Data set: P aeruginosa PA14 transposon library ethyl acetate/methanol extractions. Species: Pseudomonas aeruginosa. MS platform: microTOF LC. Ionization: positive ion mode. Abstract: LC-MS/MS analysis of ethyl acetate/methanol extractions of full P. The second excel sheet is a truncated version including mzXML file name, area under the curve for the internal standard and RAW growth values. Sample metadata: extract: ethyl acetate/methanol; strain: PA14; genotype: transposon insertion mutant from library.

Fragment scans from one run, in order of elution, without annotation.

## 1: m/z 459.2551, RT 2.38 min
- Large: 263.140	360.194	169.132	229.144	197.132	264.144	348.185	195.119
- Medium: 361.205	201.119	213.123	399.740	218.130	150.051	211.136	273.118	217.115	291.102

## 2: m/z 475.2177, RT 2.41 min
- Large: 229.154	171.074
- Medium: 154.064	219.082	230.161	233.070	245.127	198.072	423.219	115.050	217.115	277.167	185.191	132.102	155.066	241.151
- Small: 197.126	246.126

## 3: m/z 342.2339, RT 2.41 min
- Large: 229.152	230.154
- Medium: 183.148	152.065	166.098	70.068	295.085	212.091	298.137	140.144	215.110	217.049	197.132	136.065	184.152	188.074	115.084
- Small: 200.141

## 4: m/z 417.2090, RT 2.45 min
- Large: 155.082	127.084
- Medium: 302.156	268.095	130.088	282.113	283.131	381.188	389.157	204.147	116.071	235.086	269.161	155.011	187.044	217.123	241.210	245.131

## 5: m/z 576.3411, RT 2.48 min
- Large: 251.149	211.143	183.147	223.154	326.204	178.134	110.071	116.064	252.149
- Medium: 229.162	376.684	439.288	384.681	70.073	209.085	330.202	127.088	436.180

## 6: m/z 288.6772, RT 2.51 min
- Large: 110.072	223.155	178.132	70.063	116.069	251.147
- Medium: 224.159	179.135	95.062	120.074	171.114	166.065	252.157	249.075	198.099	98.060	183.141	245.127

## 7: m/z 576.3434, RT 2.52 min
- Large: 251.149	211.145	223.154	183.149	326.200	110.073
- Medium: 178.137	212.149	116.066	252.155	229.157	138.066	206.126	233.132	224.150	333.802	327.213	263.140

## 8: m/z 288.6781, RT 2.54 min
- Large: 110.070	223.153	178.133	116.069	251.149
- Medium: 224.157	234.123	95.058	179.135	206.127	86.094	93.040	70.061	138.073	84.058
- Small: 216.111	218.130	155.098

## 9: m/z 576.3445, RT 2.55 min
- Large: 223.155	211.143	251.150	183.150	178.134
- Medium: 326.209	229.160	110.072	461.285	212.147	439.286	328.217	576.339	206.137	252.157	324.238	209.122	224.157

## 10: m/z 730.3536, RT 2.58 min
- Large: 244.166	730.358	217.131
- Medium: 340.137	226.162	245.163	129.103	488.269	147.110	489.283
- Small: 218.143	391.245	439.291	459.191	342.138	512.138	211.148	224.092

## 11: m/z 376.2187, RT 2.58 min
- Large: 229.155	120.082
- Medium: 70.062	230.172	263.135	183.148	121.082	217.129	271.781
- Small: 260.067	191.084	259.123	156.100	189.133	203.082	218.100	352.168	250.021

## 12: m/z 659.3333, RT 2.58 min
- Large: 344.182	227.102	345.185	169.097	229.127
- Medium: 199.108	211.145	183.149	120.080	141.100	326.198	201.127	228.107	245.125	298.135	374.180	247.131	542.255

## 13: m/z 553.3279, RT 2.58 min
- Large: 229.152	326.205	230.154
- Medium: 327.207	201.125	183.147	195.101	212.104	228.131	70.062	200.144	247.110	265.139	407.333	157.089	178.138	211.142	213.119

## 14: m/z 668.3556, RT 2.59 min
- Large: 229.154	212.105	440.246
- Medium: 556.207	423.218	201.121	422.235	470.151	510.150	310.144	195.078	461.302	514.261	244.132	184.100	246.135	327.220	328.223

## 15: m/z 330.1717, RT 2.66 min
- Large: 217.135	141.101	169.099	298.156	120.081	270.160	245.129	299.156	227.106	183.112	225.125	152.088	199.119	72.080	316.162
- Medium: 218.134	137.065	116.071

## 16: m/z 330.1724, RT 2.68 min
- Large: 169.096	120.081	245.133	141.099	70.064	217.135	270.155
- Medium: 229.114	118.085	84.038	162.065	182.185	247.117	298.162	316.168	142.109	234.086	273.139

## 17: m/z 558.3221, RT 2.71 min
- Large: 263.139	360.190	361.193
- Medium: 264.145	70.062	199.145	362.198	195.114
- Small: 171.146	217.134	230.158	126.054	327.203	229.149	328.208	326.199	169.122	358.176

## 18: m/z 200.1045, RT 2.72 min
- Large: 200.106	184.073	185.078	159.068	172.075
- Medium: 173.081	160.067	174.979	130.063	168.079	198.082	170.056	186.092	120.081	156.084	154.060	174.095	122.066

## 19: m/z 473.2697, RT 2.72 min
- Large: 229.155	217.134
- Medium: 230.154	231.160	120.085	218.141	70.066	263.133	245.130	215.143	86.093	255.096	205.122	324.654	207.090	376.128
- Small: 198.162	197.095

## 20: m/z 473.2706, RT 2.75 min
- Large: 229.157	217.131	245.125	120.074
- Medium: 230.156	167.110	382.683	70.049	264.117	263.139	246.126	255.106	195.087	197.096	218.184	302.145	183.050	376.227

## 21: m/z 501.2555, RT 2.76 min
- Large: 230.113	337.222	155.079	261.121	217.131
- Medium: 70.063	339.227	213.086	183.147	229.103	215.091	245.130	114.075	146.060	431.136	387.198	233.126	275.109

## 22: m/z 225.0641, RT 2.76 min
- Large: 179.060	207.054
- Medium: 180.063	170.056	208.063	169.052	138.013	183.072	164.942	209.057
- Small: 213.058	152.049	178.045	178.902

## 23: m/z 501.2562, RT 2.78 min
- Large: 230.113	337.223	155.079	233.127	213.086	183.151	217.132
- Medium: 261.121	252.134	245.124	136.075	231.110	365.217	120.080	218.132	240.170	269.155	301.191

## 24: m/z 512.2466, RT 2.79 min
- Large: 217.133	136.075	230.115	233.129	359.204	337.233	70.062
- Medium: 261.112	183.144	120.083	127.085	430.209	245.130	246.130	156.084	497.260	211.145	309.154

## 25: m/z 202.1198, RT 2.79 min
- Large: 159.067	202.120
- Medium: 158.061	200.108	131.064	172.065	160.071

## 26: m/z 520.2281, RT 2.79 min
- Large: 475.727	476.231	391.681	394.201	511.715	310.153
- Medium: 372.662	392.176	422.186	359.689	230.114	338.658	463.211	512.223	462.717	373.671	405.669	476.730

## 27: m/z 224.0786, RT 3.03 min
- Large: 179.061	207.055	180.063	181.069
- Medium: 208.054	197.069	152.049	178.044	153.041	170.972	171.055	120.039	172.065	156.977	178.982	224.082	154.067
- Small: 198.077

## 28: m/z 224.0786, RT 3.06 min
- Large: 179.058	207.055
- Medium: 180.065	208.057	197.072	152.045	196.086	153.043
- Small: 170.067	178.035	150.051	158.004	117.055	101.950	129.050	102.027	194.091	169.080

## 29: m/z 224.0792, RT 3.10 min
- Large: 179.062	207.055	152.048
- Medium: 180.063	208.062	171.055	153.051	181.077	197.072	196.077	159.020	220.083
- Small: 176.018	128.049	182.099	169.077	178.155	184.975

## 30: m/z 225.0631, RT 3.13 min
- Large: 179.059
- Medium: 207.054	180.063	170.065	120.046	128.046	178.033	181.074	159.064
- Small: 98.005	153.199	197.074	163.048	174.979	192.125	153.065	198.072	130.039

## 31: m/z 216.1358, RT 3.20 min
- Large: 216.139	159.067	172.072	160.068
- Medium: 158.062	130.066
- Small: 179.050	174.086	120.046	143.122	175.048	200.069	161.076	173.076

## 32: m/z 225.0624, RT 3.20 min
- Large: 179.060	207.049	180.063
- Medium: 171.050	152.049	197.086	170.057	208.049	178.032	181.072	174.983	196.086	97.967	161.959
- Small: 150.958	116.972	159.076

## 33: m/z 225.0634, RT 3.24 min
- Large: 179.060	207.053
- Medium: 180.067	208.055	197.072	178.027	163.993
- Small: 120.949	151.036	152.057	174.979	171.051	181.073	184.065	210.007	146.065	130.037	198.090

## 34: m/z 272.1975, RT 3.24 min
- Large: 272.200	270.185	159.070	172.076	185.080	184.072
- Medium: 186.082	170.064	202.105	197.069	168.092	119.056	219.951	200.090	229.168	176.060	206.045	237.895

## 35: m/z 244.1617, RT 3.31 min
- Large: 159.067	244.165	172.073
- Medium: 185.084	146.048	208.965	198.081	175.062	176.071	160.069	184.078	212.110	216.102	158.057	168.076	173.087	242.142
- Small: 186.067

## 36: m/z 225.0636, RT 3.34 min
- Large: 179.060	207.055
- Medium: 180.063	181.066	197.066	208.053
- Small: 153.050	171.059	122.101	81.070	118.064	120.039	130.037	122.976	174.979	158.065	152.055	146.065

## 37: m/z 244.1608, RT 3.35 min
- Large: 159.069	160.067	172.076
- Medium: 144.043	175.058	242.152	130.066	171.064	216.098	207.053	183.066	176.068	196.072	156.052	158.057	173.082	129.072	147.060

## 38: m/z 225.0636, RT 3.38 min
- Large: 179.060	207.056	180.065
- Medium: 225.066	153.047	152.049	197.072	170.056	208.060
- Small: 181.073	171.057	198.072	143.038	154.042	121.096	138.992	162.000	172.057

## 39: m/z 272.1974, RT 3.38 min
- Large: 272.200	172.075	159.067	270.187	184.078	185.078
- Medium: 160.067	173.076	198.099	186.067	177.043	161.084	206.054	188.074	216.064
- Small: 207.044	217.942	226.973

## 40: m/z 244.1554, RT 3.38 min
- Large: 159.067	172.076	158.063	212.104	198.092
- Medium: 186.088	162.051	175.060	160.069	242.158	183.075	226.124	132.044	144.030	216.098	168.076	123.939	147.061

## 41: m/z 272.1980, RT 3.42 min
- Large: 184.076	270.184	159.067	172.076	185.079	173.079	160.068
- Medium: 175.064	183.070	210.026	168.084	163.056	158.057	188.067	186.092	187.092	198.076	181.094

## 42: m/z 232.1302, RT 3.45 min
- Large: 232.133	175.063
- Medium: 146.060	147.066	159.066	176.066	186.093	189.072
- Small: 188.067	158.060	230.115	104.051	116.979	97.967	174.044	119.077	162.049

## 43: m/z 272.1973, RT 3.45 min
- Large: 159.066	270.187	184.074	172.076	160.072	185.084	173.073
- Medium: 158.057	168.081	169.094	213.114	198.094	186.099	174.081	117.960	201.062	202.075	163.961

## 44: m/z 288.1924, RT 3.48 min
- Large: 288.196	286.183	159.069	186.089
- Medium: 270.180	184.075	268.168	183.064	198.089	172.077	175.067	174.053	146.057	212.107	144.038	189.071	202.083	156.076

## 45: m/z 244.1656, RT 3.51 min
- Large: 244.166	159.068	172.073	184.075
- Medium: 160.066	175.065	242.154	185.080	173.074	174.080	167.028	198.087	146.059
- Small: 194.091	130.061	158.057	193.896	162.065

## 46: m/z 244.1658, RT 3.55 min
- Large: 244.168	159.066	172.072
- Medium: 242.152	146.058	184.068	175.065	158.061
- Small: 173.080	130.062	160.068	162.056	188.073	93.059	207.053	145.057	176.077	185.868

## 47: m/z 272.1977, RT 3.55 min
- Large: 272.200	159.066	270.184	184.072	172.073
- Medium: 185.082	173.082	175.065	160.072
- Small: 168.079	222.140	144.063	186.094	256.171	146.063	207.054	183.068	179.058

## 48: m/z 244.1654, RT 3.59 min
- Large: 244.169	159.066
- Medium: 172.072	160.071	242.154	175.063	184.075	186.085	146.053
- Small: 173.075	185.083	174.056	147.068	168.083	193.053	215.970	130.066	145.042

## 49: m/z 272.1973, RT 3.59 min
- Large: 272.200	159.067	270.183
- Medium: 172.074	184.076	185.082
- Small: 173.077	160.071	186.086	207.055	198.095	200.109	206.045	218.139	208.053	147.068	227.184	162.051

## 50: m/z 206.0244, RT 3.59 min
- Large: 133.055	178.026	145.052	162.048	179.049	123.068	160.022	84.955	165.023	134.054

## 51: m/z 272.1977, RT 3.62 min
- Large: 159.066	270.187	184.075	172.074	185.080
- Medium: 173.078	186.091	168.078	147.068	174.089	160.071	198.090	225.060	175.060	206.045	188.081	179.061	214.108

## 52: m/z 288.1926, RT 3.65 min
- Large: 286.181	159.065	186.084	198.089	175.062	270.184	158.057	184.075	172.078	146.057	199.092
- Medium: 187.052	160.071	202.084	162.050	147.063	268.174	183.067

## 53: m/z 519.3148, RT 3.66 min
- Large: 260.164
- Medium: 159.065	258.147	261.167	304.096	173.087	272.150	433.947	341.238	315.157	251.141	328.906	257.105
- Small: 186.095	332.394	226.254	343.963	337.141

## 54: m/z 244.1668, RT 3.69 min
- Large: 244.168	159.066
- Medium: 184.075	172.072	242.153
- Small: 185.077	160.075	186.057	173.082	175.060	130.065	200.069	145.050	199.051	131.071	146.057	174.056	188.065

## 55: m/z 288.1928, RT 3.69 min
- Large: 288.195	159.066	270.187
- Medium: 184.075	286.180	175.065	158.057	198.087	172.076	162.056	176.065	186.088	156.081	173.079
- Small: 145.050	160.074	188.074	170.056

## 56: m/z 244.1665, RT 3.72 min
- Large: 244.169	159.068
- Medium: 172.075	242.155	184.079	160.072	185.083	187.094	173.089
- Small: 186.068	209.030	158.057	188.074	146.062	143.076	212.063	175.058	169.077

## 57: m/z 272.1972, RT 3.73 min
- Large: 272.201	270.183	159.066	172.075
- Medium: 184.073	185.081	186.090
- Small: 160.069	173.084	198.092	145.050	174.086	183.072	168.083	146.049	131.073	130.066	189.063

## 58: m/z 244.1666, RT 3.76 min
- Large: 244.171	159.068
- Medium: 172.075	175.061	242.155	185.079	184.077	160.072	147.064
- Small: 173.076	186.065	188.070	130.069	162.047	214.148	115.050	183.064	199.087

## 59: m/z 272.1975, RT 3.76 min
- Large: 272.201	270.186	159.066	172.075	184.076
- Medium: 185.084	160.070	186.087
- Small: 198.085	173.078	162.057	168.082	158.059	169.083	200.107	199.097	175.060	130.073

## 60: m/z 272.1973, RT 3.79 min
- Large: 272.201	270.186	159.067	184.075
- Medium: 172.075	185.083	160.073	186.088	175.063
- Small: 198.090	199.093	200.105	168.081	158.059	120.039	173.079	214.120	205.826
